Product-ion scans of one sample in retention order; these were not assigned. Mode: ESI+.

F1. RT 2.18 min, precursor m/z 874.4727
low abundance [below 10%]:
252.133; 623.347; 349.186; 721.403; 632.356; 478.283; 127.087; 624.350; 283.176; 244.129; 503.258; 526.297; 381.230; 372.223; 195.113; 722.409; 817.447; 224.139; 350.188; 234.123; 253.136; 126.054; 856.461; 156.084; 633.360; 857.453; 574.332; 446.238; 321.191; 504.261
less abundant [10-50%]:
477.280; 720.400; 631.353; 380.228; 155.081
abundant [above 50% of base peak]:
874.473

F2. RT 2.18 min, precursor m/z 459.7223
low abundance [below 10%]:
252.133
less abundant [10-50%]:
448.703; 448.199; 434.705; 457.215; 280.120; 344.159; 213.123; 310.173; 392.684; 336.156; 257.111; 344.656; 244.129; 383.679; 425.199; 435.209; 451.208; 195.113; 129.101; 70.065; 369.682; 384.181; 393.189; 370.180; 449.202; 271.106; 425.701
abundant [above 50% of base peak]:
335.155; 459.722; 335.651; 434.201; 456.715; 127.086; 155.081

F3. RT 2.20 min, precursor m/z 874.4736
low abundance [below 10%]:
623.348; 252.133; 349.186; 721.402; 632.355; 478.283; 624.352; 381.230; 283.175; 127.086; 244.128; 503.260; 526.295; 372.222; 350.189; 817.453; 195.111; 574.330; 253.136; 722.406; 856.462; 857.454; 446.238; 234.123; 156.085; 633.359; 129.103; 126.054; 504.263; 224.138
less abundant [10-50%]:
477.280; 720.400; 631.354; 155.081; 380.228
abundant [above 50% of base peak]:
874.472

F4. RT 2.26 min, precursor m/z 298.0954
low abundance [below 10%]:
165.093; 137.064; 120.079; 119.033; 70.065; 127.088; 164.984; 146.973; 107.049; 231.130; 75.026; 84.082; 138.065; 176.119; 167.087; 155.082; 97.028; 103.022; 275.123
less abundant [10-50%]:
110.071
abundant [above 50% of base peak]:
136.061; 164.092

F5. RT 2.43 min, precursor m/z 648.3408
low abundance [below 10%]:
155.080; 382.198; 323.179; 112.085; 339.171; 623.341; 385.708; 127.084; 110.071; 197.105
less abundant [10-50%]:
648.336; 274.157; 381.199; 288.154; 244.126; 337.183; 380.225; 526.286; 385.209; 246.115; 283.175; 126.055; 70.066; 129.103; 367.196; 195.112; 270.143; 225.097; 322.682; 477.276; 283.140; 464.248; 147.077; 526.793
abundant [above 50% of base peak]:
245.112; 336.680

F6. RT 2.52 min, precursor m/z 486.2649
low abundance [below 10%]:
147.076; 156.084; 360.703; 284.178; 409.229; 128.089; 349.185; 245.131; 478.281; 409.729; 361.204; 372.222; 312.678; 224.138; 227.102; 196.113; 253.136; 269.159; 429.243; 127.058
less abundant [10-50%]:
283.175; 129.102; 126.054; 70.065; 195.112; 186.123; 252.133; 477.279; 381.230; 98.060; 167.117; 312.177
abundant [above 50% of base peak]:
155.081; 127.086; 380.227; 244.128

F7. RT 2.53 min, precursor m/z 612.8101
low abundance [below 10%]:
129.102; 535.775; 584.799; 126.054; 380.185; 269.159; 156.083; 128.090; 536.275; 110.070; 244.129; 283.175; 467.276; 604.298; 245.113; 167.116; 157.097; 173.093; 603.327; 212.140; 508.248
less abundant [10-50%]:
466.273; 213.122; 252.132; 270.144; 464.247; 70.066; 367.197; 226.118; 584.297; 254.160; 195.112; 349.187
abundant [above 50% of base peak]:
127.086; 155.081; 612.809

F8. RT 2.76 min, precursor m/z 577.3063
low abundance [below 10%]:
452.244; 156.084; 551.291; 167.118; 483.265; 98.060; 226.118; 128.090; 355.193; 501.272; 577.304; 454.240; 479.233; 253.137; 224.139; 496.259; 323.171; 404.221; 115.087; 452.745; 548.796; 198.123
less abundant [10-50%]:
500.270; 403.218; 252.134; 500.771; 451.744; 126.054; 403.719; 195.112; 354.691; 70.066; 349.185; 213.123
abundant [above 50% of base peak]:
155.081; 127.086

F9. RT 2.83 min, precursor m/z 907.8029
low abundance [below 10%]:
526.300; 818.461; 574.334; 721.409; 245.132; 763.385; 467.262; 126.055; 147.077; 195.113; 252.136; 129.103; 127.087; 381.234; 624.355; 70.066; 904.451
less abundant [10-50%]:
380.230; 157.098; 720.406; 598.825; 623.352; 457.760; 817.458; 185.093; 283.177; 599.327; 226.120; 477.283; 283.142; 762.882; 155.082; 458.261; 409.234
abundant [above 50% of base peak]:
907.803; 244.130

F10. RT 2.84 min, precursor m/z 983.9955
low abundance [below 10%]:
585.779; 126.055; 226.119; 634.304; 70.066; 536.751; 195.114; 682.330; 157.098; 477.280; 380.195; 283.141; 167.119; 283.176; 227.104; 576.769; 574.336; 129.103; 323.172; 185.094; 954.160; 682.829; 980.498; 537.253
less abundant [10-50%]:
983.995; 155.082; 127.087; 331.162; 585.277; 147.077; 633.801; 245.133; 380.231; 252.135; 508.245
abundant [above 50% of base peak]:
244.130

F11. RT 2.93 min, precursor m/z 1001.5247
low abundance [below 10%]:
999.895; 167.120; 623.357; 694.388; 720.403; 381.236; 363.170; 999.202; 996.515; 335.176; 817.458; 997.521; 323.174
less abundant [10-50%]:
127.088; 380.234; 226.121; 283.145; 252.137; 477.283; 70.066; 558.271; 266.116; 833.397; 999.526; 126.057; 147.078; 195.115; 245.136; 129.104; 574.341; 283.179; 558.774; 198.125
abundant [above 50% of base peak]:
244.132; 1001.521; 155.083

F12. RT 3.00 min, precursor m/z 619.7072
less abundant [10-50%]:
169.091; 115.082; 226.074; 84.042; 283.129; 86.094; 354.163; 141.097; 155.075; 198.116; 157.091; 294.134; 127.082; 341.170; 101.067; 391.146; 181.054; 311.159; 380.179; 539.983; 339.152; 323.158; 297.145; 328.101; 243.136; 244.120; 195.105; 337.136; 340.183; 148.055; 186.117; 198.079; 444.191; 412.168
abundant [above 50% of base peak]:
226.110; 70.063

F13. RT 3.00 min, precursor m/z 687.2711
less abundant [10-50%]:
249.150; 155.075; 277.143; 157.091; 283.129; 115.082; 354.164; 127.081; 198.115; 185.085; 101.068; 141.097; 129.098; 195.105; 380.210; 380.177; 84.042; 169.092; 126.051; 411.136; 279.087; 323.159; 266.103; 213.114; 283.165; 227.111; 451.214; 167.111; 252.126; 251.094; 110.067; 337.137; 129.061
abundant [above 50% of base peak]:
226.110; 136.071; 70.063

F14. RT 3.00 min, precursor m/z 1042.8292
low abundance [below 10%]:
226.110; 914.955; 915.459; 252.125; 354.165; 991.476; 648.282; 915.958; 689.838; 991.805; 690.339; 1001.444; 297.145; 548.777; 452.248; 213.115; 266.141; 992.148; 991.143; 420.208; 126.051; 195.105; 70.063; 477.227; 631.259; 354.196; 349.174; 283.130; 534.243; 198.117; 156.078; 323.158
less abundant [10-50%]:
155.076; 127.082; 451.248
abundant [above 50% of base peak]:
1042.830

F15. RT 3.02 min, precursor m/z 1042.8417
low abundance [below 10%]:
914.967; 915.468; 252.127; 354.168; 991.483; 648.290; 70.063; 991.820; 689.845; 915.970; 1001.452; 452.254; 991.152; 477.233; 548.782; 297.147; 690.346; 283.132; 323.163; 420.210; 992.152; 195.107; 266.145; 349.178; 266.105; 631.265; 213.117; 649.300; 902.454; 380.182; 805.406
less abundant [10-50%]:
155.077; 127.083; 451.254; 226.112
abundant [above 50% of base peak]:
1042.841

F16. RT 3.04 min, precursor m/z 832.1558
less abundant [10-50%]:
476.236; 155.077; 226.112; 448.242; 127.083; 727.358; 70.064; 101.068; 727.023; 773.976; 466.264; 240.091; 126.052; 110.068; 243.102; 533.256; 727.692; 283.133; 508.270; 773.775; 257.117; 195.107; 267.109; 84.043; 186.082; 323.162; 380.182; 477.238; 371.156; 354.166; 774.177; 213.118; 364.159
abundant [above 50% of base peak]:
266.106; 363.155; 335.162

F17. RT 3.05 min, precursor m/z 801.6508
less abundant [10-50%]:
349.178; 354.167; 126.052; 252.128; 70.064; 195.108; 674.306; 548.305; 514.740; 657.002; 354.205; 115.084; 748.361; 394.696; 450.210; 186.119; 167.114; 520.241; 562.761; 623.650; 464.244; 623.983; 337.142; 211.139; 98.058; 283.132; 458.725
abundant [above 50% of base peak]:
656.333; 155.078; 656.000; 226.113; 127.084; 656.668; 514.237; 451.254; 183.145

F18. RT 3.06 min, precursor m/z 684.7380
less abundant [10-50%]:
127.083; 101.069; 195.108; 213.119; 283.132; 84.043; 115.084; 110.068; 335.163; 354.168; 323.163; 380.184; 363.157; 243.139; 198.119; 126.052; 129.100; 466.265; 167.114; 226.077; 129.063; 240.092; 252.129; 148.056; 186.083; 141.099; 244.124; 259.086; 297.146; 243.103; 448.240; 169.093
abundant [above 50% of base peak]:
226.113; 266.107; 155.078; 70.064

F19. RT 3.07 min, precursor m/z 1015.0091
low abundance [below 10%]:
792.421; 451.253; 297.148; 940.466; 349.178; 626.646; 938.477; 266.106; 549.309; 195.108; 725.696; 626.980; 694.366; 725.359; 476.236; 627.312; 380.217; 354.202; 283.131; 938.976; 337.141; 243.139; 674.310
less abundant [10-50%]:
155.078; 548.305; 791.419; 244.123; 226.113; 252.127; 127.083; 937.472; 937.977; 354.170; 939.463; 939.968
abundant [above 50% of base peak]:
1015.010

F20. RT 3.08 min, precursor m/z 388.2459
low abundance [below 10%]:
134.087; 90.062; 129.099; 240.093; 175.116; 327.191; 288.198; 87.042; 178.112; 221.134; 110.068; 84.080; 136.073; 116.068; 131.067; 195.116; 186.087; 271.171; 283.170; 86.095; 182.079; 249.117; 135.088; 70.064; 107.067; 231.108; 233.163; 239.141; 240.130; 175.092; 265.158
less abundant [10-50%]:
177.108; 120.079; 371.219
abundant [above 50% of base peak]:
133.083; 89.058

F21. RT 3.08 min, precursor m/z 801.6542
less abundant [10-50%]:
183.145; 126.053; 252.129; 349.180; 354.170; 548.307; 70.064; 514.741; 674.311; 195.109; 354.206; 748.367; 450.212; 167.114; 657.007; 520.254; 623.988; 464.247; 186.120; 623.653; 562.765; 337.143; 101.069; 253.128; 394.698; 129.100; 115.084; 98.058
abundant [above 50% of base peak]:
155.079; 656.337; 656.004; 226.114; 127.084; 656.672; 514.240; 451.257

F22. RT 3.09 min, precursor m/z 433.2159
low abundance [below 10%]:
241.078; 130.048; 186.164; 84.043; 142.084; 70.064; 243.104; 258.103; 183.145; 72.080; 147.074; 132.099; 183.074; 173.126; 120.079; 267.109; 136.072; 214.158; 101.069; 115.049; 169.057; 127.084; 215.101; 201.117; 129.099; 238.113; 363.157; 240.094; 211.141; 257.118
less abundant [10-50%]:
86.095; 213.155; 219.129; 187.104; 266.110
abundant [above 50% of base peak]:
185.161

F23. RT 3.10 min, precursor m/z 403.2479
low abundance [below 10%]:
128.105; 199.177; 87.099; 87.055; 202.123; 204.138
less abundant [10-50%]:
86.095; 201.120; 203.135; 174.128
abundant [above 50% of base peak]:
173.126

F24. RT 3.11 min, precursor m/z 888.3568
low abundance [below 10%]:
524.226; 279.094; 433.200; 450.227; 756.306; 320.118; 392.178; 642.284; 461.192; 687.283; 155.080; 133.059; 203.081; 213.120; 451.225; 613.284; 127.085; 555.238; 624.254; 354.168; 528.199
less abundant [10-50%]:
886.387; 478.220; 888.358; 366.142; 411.142; 136.074; 641.280; 337.144; 277.150; 249.155; 248.083; 479.221; 226.115
abundant [above 50% of base peak]:
365.139; 202.079

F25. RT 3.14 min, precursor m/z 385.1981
low abundance [below 10%]:
129.099; 239.101; 327.210; 259.151; 140.081; 177.099; 344.161; 119.049; 110.069; 121.063; 113.070; 333.200; 154.088; 322.181; 127.086; 205.097; 221.086; 143.117; 159.087; 270.191; 209.099; 299.143
less abundant [10-50%]:
197.100; 120.079; 86.095; 193.094; 112.085; 214.128; 198.103; 91.054; 204.134; 172.107; 137.077; 87.098; 115.083
abundant [above 50% of base peak]:
136.074

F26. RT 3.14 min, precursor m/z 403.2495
low abundance [below 10%]:
128.105; 129.102; 84.080; 110.070; 199.181; 175.118; 87.100; 159.094; 136.074; 143.114; 147.110; 72.081; 158.094; 205.101; 248.158; 157.092; 211.111; 130.067; 169.057
less abundant [10-50%]:
86.095; 201.121; 203.135; 174.128; 120.079
abundant [above 50% of base peak]:
173.126

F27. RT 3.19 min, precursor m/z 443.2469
low abundance [below 10%]:
142.086; 188.110; 127.086; 183.148; 215.101; 169.097; 72.081; 170.080; 120.080; 71.069; 129.100
less abundant [10-50%]:
187.107; 230.156; 70.065
abundant [above 50% of base peak]:
229.153

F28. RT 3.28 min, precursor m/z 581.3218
low abundance [below 10%]:
424.267; 544.272; 358.717; 197.103; 529.310; 335.206; 432.258; 521.322; 299.216; 199.141; 328.215; 557.303; 253.146; 195.111; 407.238; 310.691; 267.180; 233.128; 295.690; 266.148; 167.117; 126.055; 311.187; 433.163; 129.101
less abundant [10-50%]:
261.163; 309.689; 327.214; 280.136; 310.189; 214.128; 70.065; 358.215; 247.166; 213.137
abundant [above 50% of base peak]:
279.133

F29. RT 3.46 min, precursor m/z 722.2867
low abundance [below 10%]:
221.092; 249.159; 230.077; 213.050; 393.141; 277.156; 233.091; 185.057; 86.098; 202.083; 422.165; 278.113; 365.145; 524.233; 259.104; 171.040; 471.186; 249.090; 87.056; 91.055; 392.182; 394.132; 454.163; 129.102; 250.119; 88.040; 394.171
less abundant [10-50%]:
133.061; 248.088; 231.061; 279.097; 336.119; 251.103; 411.152; 137.079
abundant [above 50% of base peak]:
136.076

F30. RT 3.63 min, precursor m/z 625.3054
low abundance [below 10%]:
136.076; 279.135; 477.987; 110.071; 558.024; 415.976; 475.997; 155.082; 393.970; 455.989; 120.081; 225.100; 129.102; 336.153; 541.005; 413.979; 545.196; 127.087; 70.066; 351.961; 459.175; 289.943; 86.097; 327.211; 353.959; 331.953; 193.096; 287.948; 119.049
less abundant [10-50%]:
623.032; 540.005
abundant [above 50% of base peak]:
622.028

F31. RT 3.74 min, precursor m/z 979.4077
less abundant [10-50%]:
796.346; 167.082; 229.156; 280.167; 697.280; 339.168; 453.208; 254.116; 411.262; 501.311; 228.134; 583.258; 797.348; 587.340; 185.093; 385.214; 199.181; 157.096; 311.173; 244.094; 680.260; 359.120; 272.123; 312.164; 698.267; 367.199; 641.178; 436.188; 529.921; 383.263; 752.812
abundant [above 50% of base peak]:
203.140; 500.308; 86.097; 582.251; 298.176

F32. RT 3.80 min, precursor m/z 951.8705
low abundance [below 10%]:
894.371; 408.190; 904.887; 157.097
less abundant [10-50%]:
906.391; 951.868; 903.884; 245.186; 582.251; 516.304; 697.279; 86.097; 796.351; 339.167; 430.273; 906.893; 167.082; 453.210; 280.166; 904.384; 185.093; 298.178; 311.171; 254.114; 359.119; 583.256; 680.251; 244.093; 229.156; 201.125; 894.880; 538.286
abundant [above 50% of base peak]:
429.271; 903.382; 902.878; 905.890

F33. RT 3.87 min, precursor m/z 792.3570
low abundance [below 10%]:
454.193; 216.099; 70.066; 244.094; 460.167; 789.446; 359.121; 699.264; 409.173; 244.130; 340.150; 559.235; 136.076; 584.237; 681.236; 455.181; 86.097; 245.079; 312.156; 426.199; 228.134; 790.444; 663.228; 680.250; 443.142; 373.139; 560.242; 389.183; 472.206; 682.238; 341.109; 674.264
less abundant [10-50%]:
230.158; 698.262; 583.234
abundant [above 50% of base peak]:
229.155

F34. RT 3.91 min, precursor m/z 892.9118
low abundance [below 10%]:
615.295; 227.104; 233.130; 278.150; 632.301; 261.124; 858.415; 486.233; 390.186; 886.374; 101.071; 374.210; 453.214; 70.066; 565.297; 599.322; 356.167; 278.114; 503.258; 633.305; 198.125; 728.368; 777.356; 372.186
less abundant [10-50%]:
389.182; 355.162; 147.077; 226.119; 328.223; 614.291; 245.132; 211.144; 136.076; 183.150; 857.413
abundant [above 50% of base peak]:
244.129

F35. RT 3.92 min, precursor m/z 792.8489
low abundance [below 10%]:
360.105; 460.166; 559.234; 584.219; 70.066; 340.151; 700.250; 216.099; 264.143; 86.097; 586.305; 474.247; 226.119; 409.172; 212.140; 342.094; 312.155; 295.177; 473.189; 725.371; 681.235; 229.121; 373.136; 456.181; 443.142; 427.185; 187.107; 585.225
less abundant [10-50%]:
263.139; 585.304; 699.246; 455.177; 230.158; 323.171; 245.078
abundant [above 50% of base peak]:
229.155

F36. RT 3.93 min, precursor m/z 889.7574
low abundance [below 10%]:
227.103; 857.416; 261.123; 615.292; 278.151; 390.186; 183.149; 632.304; 858.418; 211.145; 886.372; 486.234; 356.163; 374.207; 70.066; 193.099; 328.221; 198.124; 565.298; 728.361; 130.050; 354.178; 446.207; 101.071; 292.132; 181.098; 199.108
less abundant [10-50%]:
389.183; 355.162; 226.119; 147.077; 245.132; 136.076; 614.291; 233.129
abundant [above 50% of base peak]:
244.130

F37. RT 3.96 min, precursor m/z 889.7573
low abundance [below 10%]:
615.292; 886.368; 261.123; 70.067; 374.208; 193.097; 858.421; 278.149; 245.134; 455.175; 278.116; 728.363; 699.249; 486.230; 101.072; 229.155; 390.184; 329.226; 356.164; 777.350; 169.136; 446.209
less abundant [10-50%]:
389.184; 328.223; 355.162; 211.144; 614.295; 226.119; 233.129; 183.148; 136.076; 227.105; 147.077; 857.416; 632.306
abundant [above 50% of base peak]:
244.130

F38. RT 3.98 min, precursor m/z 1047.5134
low abundance [below 10%]:
614.293; 227.103; 632.305; 233.128; 857.411; 390.185; 261.124; 278.150; 354.177; 680.327; 486.234; 728.358; 778.890; 778.385; 503.260; 372.189; 615.294; 858.417; 70.066; 130.050; 169.134; 211.145; 101.072; 136.076; 729.365; 680.828; 565.297; 586.295; 183.149; 356.164
less abundant [10-50%]:
389.183; 147.077; 355.161; 245.132; 226.119
abundant [above 50% of base peak]:
244.130

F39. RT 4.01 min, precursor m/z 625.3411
low abundance [below 10%]:
120.081; 477.991; 558.016; 338.202; 136.076; 386.729; 116.071; 541.011; 195.112; 233.129; 159.092; 129.103; 393.969; 70.066; 475.995; 86.096; 155.081; 226.119; 413.978; 387.228; 438.239; 455.987; 535.289; 435.754; 457.983; 289.945; 435.254; 389.218; 269.935; 323.175; 351.964; 110.071; 330.186
less abundant [10-50%]:
623.030; 540.007
abundant [above 50% of base peak]:
622.028

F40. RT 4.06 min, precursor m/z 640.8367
low abundance [below 10%]:
226.119; 212.139; 166.086; 233.129; 436.255; 586.305; 462.272; 337.224; 252.136; 335.060; 434.275; 324.174; 295.174; 155.082; 261.122; 625.335; 209.095; 217.134; 506.318; 110.072; 534.320; 115.087; 265.147; 408.263; 486.234; 188.108
less abundant [10-50%]:
533.307; 323.172; 264.141; 334.066; 70.065; 136.076; 505.313; 585.303
abundant [above 50% of base peak]:
333.063; 263.139

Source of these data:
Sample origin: Homo sapiens
Acquired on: maXis
Run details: extract: methanol; material: saliva; time: time point 3
Dataset: SEED - Saliva Metabolomics
Accession: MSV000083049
